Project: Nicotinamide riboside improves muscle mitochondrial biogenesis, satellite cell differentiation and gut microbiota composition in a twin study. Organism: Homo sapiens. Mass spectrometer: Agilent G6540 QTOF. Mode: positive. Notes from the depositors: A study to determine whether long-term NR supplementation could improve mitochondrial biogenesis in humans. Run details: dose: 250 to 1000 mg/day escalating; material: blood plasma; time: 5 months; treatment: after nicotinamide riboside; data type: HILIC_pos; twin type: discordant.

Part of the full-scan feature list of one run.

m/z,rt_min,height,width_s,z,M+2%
308.295,0.85,1.7e3,17,-,-
1358.830,0.85,1.0e3,6,1,81
428.337,0.85,8.7e2,19,-,-
821.620,0.85,8.4e2,5,-,-
255.159,0.85,5.7e2,4,-,-
195.185,0.85,5.5e2,4,-,-
319.284,0.85,5.4e2,12,-,-
138.091,0.86,2.4e3,4,-,-
172.133,0.86,2.4e3,4,-,-
442.352,0.86,2.2e3,5,1,-
775.575,0.86,1.9e3,6,-,-
444.367,0.86,1.2e3,5,-,-
240.146,0.86,1.1e3,2,-,-
114.055,0.86,1.0e3,17,-,-
384.272,0.86,7.6e2,4,-,-
148.112,0.86,6.4e2,10,-,-
290.232,0.86,5.5e2,2,-,-
155.117,0.86,5.0e2,7,-,-
90.934,0.86,4.9e2,13,-,-
716.521,0.87,1.6e3,4,1,-
122.054,0.87,7.4e2,18,-,-
458.346,0.87,7.0e2,4,-,-
738.508,0.87,6.2e2,6,-,-
254.158,0.87,5.7e2,4,-,-
213.145,0.87,5.3e2,13,-,-
1382.827,0.87,3.9e2,4,-,-
350.326,0.88,2.2e3,20,-,-
139.123,0.88,1.8e3,10,-,-
435.235,0.88,1.6e3,6,-,-
515.412,0.88,1.6e3,15,-,-
227.175,0.88,1.6e3,4,-,-
102.091,0.88,8.1e2,3,-,-
181.133,0.88,8.1e2,13,-,-
153.138,0.88,5.2e2,4,-,-
707.488,0.88,5.2e2,7,-,-
831.635,0.88,5.1e2,8,-,-
337.322,0.88,4.8e2,8,-,-
141.102,0.88,4.1e2,6,-,-
190.119,0.89,2.0e3,2,-,-
803.605,0.89,1.6e3,8,-,-
664.457,0.89,1.6e3,19,-,-
755.359,0.89,1.5e3,5,1,-
440.340,0.89,1.0e3,5,-,-
833.648,0.89,1.0e3,7,-,-
565.565,0.89,6.7e2,16,-,-
422.348,0.89,5.7e2,12,-,-
797.650,0.90,2.4e3,6,1,-
371.327,0.90,2.4e3,2,-,-
738.354,0.90,1.3e3,5,1,-
336.217,0.90,1.2e3,4,-,-
456.333,0.90,1.1e3,4,-,-
287.234,0.90,9.3e2,6,-,-
299.139,0.90,8.7e2,2,-,-
778.586,0.90,7.6e2,3,-,-
827.692,0.90,7.4e2,8,-,-
242.223,0.90,6.9e2,9,-,-
793.599,0.90,6.4e2,8,-,-
434.237,0.90,6.4e2,4,-,-
791.596,0.90,6.0e2,4,-,-
242.177,0.90,5.4e2,4,-,-
213.196,0.90,5.0e2,11,-,-
290.285,0.90,4.8e2,20,-,-
142.097,0.90,4.3e2,15,-,-
416.337,0.91,2.2e3,4,1,-
466.248,0.91,2.0e3,5,1,-
226.159,0.91,1.6e3,37,-,-
453.343,0.91,1.6e3,4,-,-
492.344,0.91,1.1e3,3,-,-
770.598,0.91,8.3e2,7,-,-
315.132,0.91,7.4e2,3,-,-
486.261,0.91,6.9e2,2,-,-
416.178,0.91,5.7e2,3,-,-
214.181,0.91,5.3e2,4,-,-
688.517,0.91,5.1e2,12,-,-
280.236,0.91,4.5e2,6,-,-
137.114,0.91,4.4e2,4,-,-
414.321,0.93,2.2e3,5,1,-
779.604,0.93,1.6e3,7,-,-
301.118,0.93,1.2e3,7,-,-
771.632,0.93,1.2e3,4,-,-
226.180,0.93,1.1e3,17,-,-
470.287,0.93,8.1e2,3,-,-
172.097,0.93,7.0e2,8,-,-
372.274,0.93,6.1e2,25,-,-
276.197,0.94,2.4e3,6,-,-
753.588,0.94,2.0e3,6,1,-
384.347,0.94,1.5e3,18,-,-
337.143,0.94,1.1e3,9,-,-
145.097,0.94,1.1e3,3,-,-
746.612,0.94,9.8e2,7,-,-
742.573,0.94,9.7e2,2,-,-
321.218,0.94,6.3e2,4,-,-
665.246,0.94,4.6e2,4,-,-
462.322,0.94,4.4e2,13,-,-
262.253,0.94,3.9e2,12,-,-
751.573,0.95,1.8e3,5,1,-
743.602,0.95,1.7e3,5,-,-
311.314,0.95,1.4e3,18,-,-
739.571,0.95,1.3e3,6,1,-
466.748,0.95,1.1e3,4,-,-
451.165,0.95,9.0e2,6,-,-
312.157,0.95,9.0e2,10,-,-
746.564,0.95,8.8e2,6,-,-
378.324,0.95,7.8e2,9,-,-
628.499,0.95,7.5e2,56,-,-
749.559,0.95,5.9e2,6,-,-
182.985,0.95,5.7e2,6,-,-
153.103,0.95,4.3e2,4,-,-
601.472,0.95,3.9e2,7,-,-
412.305,0.96,2.4e3,4,-,-
737.558,0.96,1.9e3,4,1,-
212.144,0.96,1.5e3,7,-,-
234.221,0.96,6.1e2,4,-,-
111.092,0.96,4.5e2,6,-,-
825.680,0.96,4.4e2,7,-,-
336.321,0.97,1.3e3,16,-,-
490.228,0.97,1.3e3,5,-,-
453.396,0.97,1.0e3,15,-,-
132.047,0.97,6.7e2,2,-,-
326.196,0.97,6.3e2,2,-,-
372.346,0.97,4.7e2,3,-,-
496.420,0.98,2.3e3,32,-,-
330.228,0.98,2.1e3,3,-,-
439.382,0.98,1.5e3,31,-,-
356.243,0.98,8.2e2,5,-,-
257.223,0.98,6.5e2,14,-,-
277.201,0.98,5.1e2,6,-,-
410.345,0.98,4.2e2,4,-,-
274.183,0.99,1.8e3,4,-,-
395.356,0.99,1.6e3,37,-,-
537.535,0.99,1.3e3,18,1,-
713.557,0.99,1.1e3,7,1,-
312.325,0.99,1.1e3,17,-,-
285.297,0.99,1.0e3,7,-,-
157.134,0.99,7.3e2,3,-,-
391.285,0.99,7.0e2,11,-,-
266.106,0.99,6.3e2,9,-,-
309.298,0.99,5.8e2,27,-,-
385.349,0.99,5.6e2,15,-,-
325.201,0.99,5.5e2,6,-,-
346.131,0.99,5.3e2,7,-,-
334.308,0.99,5.2e2,6,-,-
396.333,0.99,4.4e2,7,-,-
1487.156,0.99,4.1e2,4,-,-
741.530,1.00,2.1e3,7,1,25
199.109,1.00,1.8e3,5,-,-
244.191,1.00,1.7e3,19,1,-
331.238,1.00,1.3e3,4,-,-
116.071,1.00,1.1e3,5,-,-
793.464,1.00,7.0e2,7,-,-
819.486,1.00,4.3e2,5,-,-
723.541,1.01,2.1e3,4,1,-
699.543,1.01,2.1e3,9,1,-
132.102,1.01,1.8e3,33,-,-
739.514,1.01,1.6e3,4,-,-
410.289,1.01,1.6e3,4,-,-
557.445,1.01,8.1e2,3,-,-
100.112,1.01,7.6e2,2,-,-
828.434,1.01,7.0e2,7,-,-
792.458,1.01,6.1e2,7,-,-
156.114,1.01,6.0e2,9,-,-
426.362,1.01,5.4e2,15,-,-
454.370,1.01,4.9e2,7,-,-
773.590,1.01,4.9e2,4,-,-
1402.108,1.01,4.3e2,5,-,-
1485.136,1.01,3.9e2,2,-,-
1406.134,1.02,1.3e3,6,1,30
1404.126,1.02,1.0e3,6,1,98
688.542,1.02,9.5e2,9,-,-
173.165,1.02,6.8e2,4,-,-
193.142,1.02,6.3e2,12,-,-
381.340,1.02,5.7e2,24,-,-
195.078,1.02,4.8e2,4,-,-
468.389,1.03,2.3e3,49,-,-
384.275,1.03,2.1e3,5,1,-
1461.133,1.03,5.6e2,6,-,-
166.122,1.03,4.8e2,6,-,-
370.296,1.03,4.2e2,6,-,-
1432.153,1.04,4.3e2,5,-,-
802.493,1.04,4.0e2,7,-,-
102.067,1.05,1.3e3,2,-,-
227.129,1.05,9.7e2,5,-,-
697.524,1.05,8.3e2,9,-,-
123.098,1.05,6.2e2,9,-,-
374.291,1.05,5.3e2,3,-,-
779.537,1.06,7.7e2,7,-,-
513.816,1.06,6.4e2,9,-,-
223.217,1.06,5.2e2,21,-,-
830.441,1.06,4.1e2,7,-,-
213.143,1.07,6.9e2,6,-,-
113.107,1.07,6.1e2,4,-,-
289.292,1.07,5.2e2,16,-,-
428.381,1.07,5.0e2,16,-,-
1376.095,1.07,4.6e2,5,1,-
585.476,1.07,4.3e2,8,-,-
356.191,1.08,1.1e3,3,-,-
193.098,1.08,1.1e3,4,-,-
273.218,1.08,1.0e3,4,-,-
768.587,1.08,6.3e2,5,-,-
408.329,1.08,6.0e2,7,-,-
394.209,1.08,5.5e2,5,-,-
562.425,1.08,4.9e2,4,-,-
157.170,1.08,4.6e2,8,-,-
111.091,1.08,4.0e2,14,-,-
244.265,1.08,3.9e2,6,-,-
687.543,1.09,1.6e3,9,-,-
600.469,1.09,1.3e3,26,-,-
785.654,1.09,1.1e3,5,-,-
382.257,1.09,9.4e2,3,-,-
662.530,1.09,8.1e2,7,-,-
398.375,1.09,7.7e2,13,-,-
248.168,1.09,7.0e2,3,-,-
402.214,1.09,5.5e2,2,-,-
1206.799,1.09,5.1e2,3,-,-
283.240,1.09,4.1e2,4,-,-
370.248,1.10,1.5e3,3,-,-
953.551,1.10,8.5e2,4,-,-
713.497,1.10,7.7e2,9,1,-
671.511,1.10,7.0e2,9,-,-
271.202,1.10,6.1e2,8,-,-
672.517,1.10,6.0e2,6,-,-
659.513,1.10,6.0e2,12,-,-
119.088,1.10,4.4e2,5,-,-
337.317,1.10,4.2e2,6,-,-
377.187,1.11,1.7e3,3,-,-
483.408,1.11,1.4e3,45,-,-
707.492,1.11,9.0e2,13,1,-
952.542,1.11,5.9e2,4,-,-
563.264,1.11,5.3e2,4,-,-
698.533,1.11,4.4e2,7,-,-
141.102,1.11,4.2e2,5,-,-
661.528,1.12,2.3e3,6,-,-
481.361,1.12,1.2e3,5,1,-
226.178,1.12,9.4e2,15,-,-
316.248,1.12,5.6e2,9,-,-
829.676,1.12,4.2e2,9,-,-
645.496,1.13,1.6e3,5,1,-
322.283,1.13,8.7e2,5,-,-
937.591,1.13,5.2e2,3,-,-
281.220,1.13,5.1e2,4,-,-
534.391,1.13,5.0e2,4,-,-
454.374,1.13,4.7e2,7,-,-
364.341,1.14,1.6e3,38,1,-
143.121,1.14,7.4e2,7,-,-
553.402,1.14,6.2e2,4,-,-
195.149,1.14,5.7e2,13,-,-
672.525,1.14,5.3e2,12,-,-
634.484,1.14,4.4e2,4,-,-
588.363,1.15,2.1e3,3,1,-
272.186,1.15,1.3e3,6,-,-
626.301,1.15,1.3e3,4,-,-
363.310,1.15,8.0e2,9,-,-
122.054,1.15,6.4e2,12,-,-
364.141,1.15,6.0e2,8,-,-
109.076,1.15,5.4e2,10,-,-
169.134,1.15,4.6e2,5,-,-
243.206,1.16,5.8e2,9,-,-
199.083,1.16,4.6e2,6,-,-
772.586,1.16,4.0e2,9,-,-
297.253,1.17,1.3e3,4,-,-
174.149,1.17,1.0e3,5,-,-
608.462,1.17,6.6e2,6,-,-
572.369,1.18,1.9e3,5,-,-
105.954,1.18,1.2e3,17,-,-
590.319,1.18,8.7e2,4,-,-
116.107,1.18,6.7e2,2,-,-
346.259,1.18,6.2e2,4,-,-
532.439,1.18,4.6e2,6,-,-
302.196,1.19,2.3e3,3,-,-
566.322,1.19,1.3e3,6,-,-
619.480,1.19,1.3e3,7,-,-
229.198,1.19,7.7e2,13,-,-
178.159,1.19,6.2e2,15,-,-
199.133,1.19,5.9e2,9,-,-
64.015,1.19,5.6e2,8,-,-
679.511,1.19,5.3e2,12,-,-
171.149,1.19,5.0e2,9,-,-
213.143,1.19,4.6e2,2,-,-
100.111,1.19,4.3e2,4,-,-
472.371,1.19,3.8e2,12,-,-
154.053,1.20,1.9e3,2,-,-
676.285,1.20,1.5e3,4,1,-
613.257,1.20,1.3e3,4,-,-
582.293,1.20,8.8e2,4,-,-
157.135,1.20,7.5e2,6,-,-
391.284,1.20,7.2e2,13,-,-
210.160,1.20,6.2e2,4,-,-
391.342,1.20,6.1e2,32,-,-
195.186,1.20,5.2e2,23,-,-
122.081,1.20,5.0e2,6,-,-
562.327,1.21,2.1e3,4,-,-
1091.703,1.21,1.9e3,4,-,-
606.450,1.21,1.0e3,4,1,-
620.496,1.21,8.0e2,4,1,-
257.223,1.21,6.3e2,12,-,-
328.211,1.21,5.2e2,10,-,-
174.124,1.21,4.5e2,5,-,-
570.458,1.22,2.3e3,36,-,-
614.483,1.22,1.6e3,43,-,-
536.373,1.22,1.2e3,5,1,-
1023.676,1.22,1.1e3,4,1,-
285.298,1.22,8.8e2,14,-,-
732.344,1.22,8.7e2,4,1,-
299.137,1.22,7.1e2,4,-,-
618.482,1.22,6.9e2,3,-,-
356.242,1.22,6.3e2,4,-,-
1281.931,1.22,5.7e2,10,1,-
621.272,1.22,5.6e2,4,-,-
601.470,1.22,4.9e2,17,-,-
1305.931,1.22,4.6e2,8,-,-
600.332,1.22,4.6e2,4,-,-
396.356,1.22,4.3e2,15,-,-
131.163,1.22,4.1e2,5,-,-
560.311,1.23,1.7e3,5,1,-
623.286,1.23,6.5e2,7,-,-
157.169,1.23,4.6e2,7,-,-
710.207,1.23,4.4e2,7,-,-
504.344,1.24,1.5e3,5,-,-
611.245,1.24,1.1e3,4,-,-
580.431,1.24,9.4e2,5,-,-
381.342,1.24,6.4e2,6,-,-
316.321,1.24,6.0e2,17,-,-
234.222,1.24,4.5e2,13,-,-
578.417,1.25,2.3e3,5,1,-
227.174,1.25,1.4e3,16,-,-
576.401,1.25,9.7e2,4,-,-
832.583,1.25,4.5e2,5,-,-
665.460,1.25,4.3e2,13,-,-
306.279,1.25,4.1e2,9,-,-
502.328,1.26,1.8e3,5,1,-
258.171,1.26,1.4e3,3,-,-
585.376,1.26,1.2e3,2,-,-
1031.703,1.26,1.1e3,4,-,-
453.401,1.26,6.3e2,6,-,-
237.232,1.26,5.5e2,23,-,-
378.326,1.26,5.2e2,10,-,-
243.133,1.26,5.0e2,6,-,-
558.296,1.27,2.2e3,4,1,-
598.385,1.27,1.8e3,5,1,-
1029.689,1.27,1.6e3,4,1,-
596.371,1.27,1.4e3,4,1,-
591.454,1.27,1.0e3,6,-,-
717.554,1.27,7.5e2,6,-,-
168.123,1.27,5.9e2,13,-,-
720.570,1.27,4.7e2,7,-,-
408.368,1.28,2.4e3,43,1,-
574.384,1.28,1.4e3,6,1,-
590.454,1.28,1.3e3,6,-,-
466.327,1.28,1.2e3,4,-,-
1277.905,1.28,8.1e2,4,1,85
619.257,1.28,7.8e2,3,-,-
1301.899,1.28,6.9e2,6,-,-
115.087,1.28,6.5e2,6,-,-
1303.915,1.28,6.4e2,9,1,-
152.072,1.28,6.2e2,5,-,-
1535.007,1.28,5.6e2,4,-,-
185.165,1.28,5.5e2,6,-,-
1004.676,1.28,4.3e2,2,-,-
1027.679,1.28,4.3e2,5,-,-
1537.014,1.28,4.1e2,3,-,-
585.474,1.28,4.0e2,8,-,-
185.077,1.29,2.4e3,5,-,-
566.453,1.29,1.3e3,5,1,-
595.257,1.29,1.1e3,4,-,-
586.233,1.29,5.9e2,2,-,-
1253.900,1.30,1.2e3,3,1,59
1487.008,1.30,7.9e2,2,1,-
1511.004,1.30,7.1e2,3,-,-
719.568,1.30,6.6e2,9,-,-
574.314,1.30,6.6e2,4,-,-
590.322,1.31,1.5e3,4,-,-
606.299,1.31,7.6e2,2,-,-
601.264,1.31,5.9e2,6,-,-
1559.011,1.31,5.7e2,3,-,-
313.273,1.31,4.7e2,3,-,-
251.186,1.31,4.3e2,11,-,-
394.316,1.31,3.9e2,5,-,-
1061.657,1.32,2.0e3,4,1,-
679.510,1.32,4.9e2,9,-,-
364.305,1.32,4.3e2,10,-,-
584.302,1.32,4.2e2,4,-,-
272.186,1.33,1.6e3,4,-,-
194.118,1.33,1.4e3,6,-,-
590.380,1.33,8.5e2,4,-,-
582.295,1.33,8.4e2,4,-,-
562.423,1.33,8.3e2,4,-,-
1023.702,1.33,4.8e2,4,-,-
562.326,1.34,2.1e3,3,-,-
292.158,1.34,9.0e2,6,-,-
425.367,1.34,8.7e2,14,-,-
1059.735,1.34,6.3e2,4,-,-
1543.061,1.34,6.2e2,2,-,-
585.480,1.35,4.5e2,4,-,-
1109.650,1.35,4.2e2,6,-,-
72.044,1.36,8.8e2,3,-,-
152.022,1.36,7.3e2,4,-,-
59.060,1.37,2.1e3,4,-,-
302.197,1.37,1.3e3,3,-,-
1587.033,1.37,1.2e3,4,1,-
172.119,1.37,9.4e2,3,-,-
